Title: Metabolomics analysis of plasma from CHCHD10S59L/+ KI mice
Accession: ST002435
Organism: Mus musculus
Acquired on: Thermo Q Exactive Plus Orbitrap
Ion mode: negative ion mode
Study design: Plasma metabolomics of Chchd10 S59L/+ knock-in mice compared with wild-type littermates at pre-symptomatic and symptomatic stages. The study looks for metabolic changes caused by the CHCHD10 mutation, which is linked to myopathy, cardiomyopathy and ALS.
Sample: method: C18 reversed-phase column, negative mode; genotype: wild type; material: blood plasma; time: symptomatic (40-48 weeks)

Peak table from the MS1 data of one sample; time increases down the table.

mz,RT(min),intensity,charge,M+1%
594.378,14.31,1.8e5,1,36
847.547,14.32,2.6e5,1,46
173.925,14.32,4.2e5,-,-
585.359,14.32,3.4e5,1,45
341.307,14.32,2.1e5,-,-
499.413,14.33,5.0e5,1,32
449.376,14.34,2.4e5,1,34
329.249,14.34,1.1e6,1,27
421.297,14.34,3.1e5,1,34
429.302,14.34,2.1e5,1,31
217.952,14.34,2.1e5,-,-
449.151,14.34,2.1e5,-,-
299.223,14.34,1.8e5,-,-
509.344,14.35,3.4e5,-,-
722.462,14.35,2.4e5,1,34
313.239,14.35,1.7e5,-,-
308.260,14.36,3.6e5,-,-
401.310,14.36,2.4e5,-,-
626.322,14.36,2.2e5,1,40
850.547,14.36,2.1e5,-,-
368.317,14.36,1.7e5,-,-
558.334,14.36,7.3e5,1,34
654.309,14.36,6.6e5,1,43
840.314,14.36,4.1e5,-,-
772.326,14.37,9.9e5,1,38
698.321,14.37,7.1e5,1,29
640.293,14.37,5.8e5,1,44
395.278,14.37,4.4e5,1,19
766.309,14.37,4.4e5,1,44
834.296,14.37,2.6e5,1,44
334.276,14.37,2.1e5,-,-
360.194,14.37,2.0e5,1,29
708.281,14.37,1.8e5,-,-
242.176,14.37,2.0e5,-,-
256.156,14.38,7.4e5,1,17
224.185,14.38,2.3e5,-,-
224.129,14.38,6.9e5,-,-
622.374,14.38,2.9e5,-,-
841.317,14.38,1.9e5,-,-
187.941,14.39,3.1e5,-,-
722.297,14.39,1.9e5,-,-
508.341,14.39,1.0e6,-,-
638.357,14.39,5.4e5,-,-
706.344,14.39,2.0e5,-,-
89.023,14.40,9.2e5,-,-
377.273,14.40,4.4e5,1,35
384.162,14.40,3.4e5,1,22
442.167,14.40,3.4e5,1,30
846.585,14.41,1.6e5,1,40
589.154,14.42,4.0e5,1,31
400.156,14.42,2.1e5,1,30
403.164,14.42,3.7e5,1,25
353.164,14.42,2.6e5,-,-
437.201,14.42,2.0e5,1,40
459.196,14.43,1.1e6,1,19
453.179,14.43,8.8e5,1,24
521.167,14.43,5.8e5,-,-
595.171,14.43,3.7e5,1,27
669.432,14.43,2.6e5,1,61
114.989,14.43,2.2e5,-,-
594.398,14.43,1.8e5,-,-
369.214,14.43,1.7e5,-,-
102.956,14.43,5.4e5,-,-
533.456,14.43,4.8e5,1,39
601.444,14.43,2.9e5,1,49
663.414,14.43,2.8e5,-,-
737.419,14.43,2.3e5,-,-
595.426,14.43,2.3e5,1,59
301.239,14.43,2.1e5,-,-
731.402,14.43,2.0e5,1,50
613.399,14.43,1.8e5,1,42
341.270,14.43,1.8e5,1,25
305.249,14.43,7.9e5,1,20
527.183,14.44,6.5e5,1,22
610.392,14.44,2.4e5,-,-
663.159,14.44,2.1e5,1,31
75.007,14.44,2.2e5,-,-
657.141,14.44,1.9e5,-,-
399.255,14.46,5.4e5,1,30
739.444,14.46,1.7e5,1,56
299.223,14.46,1.6e5,-,-
447.333,14.47,4.0e5,1,32
329.249,14.47,5.7e5,1,31
115.932,14.47,2.4e5,-,-
375.255,14.49,8.2e5,1,24
281.143,14.50,2.3e5,-,-
242.176,14.51,2.9e5,-,-
698.321,14.51,3.3e5,-,-
732.447,14.51,1.7e5,-,-
804.577,14.52,1.7e5,-,-
678.436,14.52,2.9e5,1,46
351.255,14.54,1.0e6,1,27
337.239,14.54,1.8e5,-,-
100.925,14.54,4.8e5,-,-
766.309,14.54,2.9e5,1,37
61.987,14.54,2.2e5,-,-
114.933,14.55,7.0e5,-,-
498.931,14.55,7.0e5,1,16
662.366,14.55,3.6e5,1,36
445.275,14.55,2.5e5,1,35
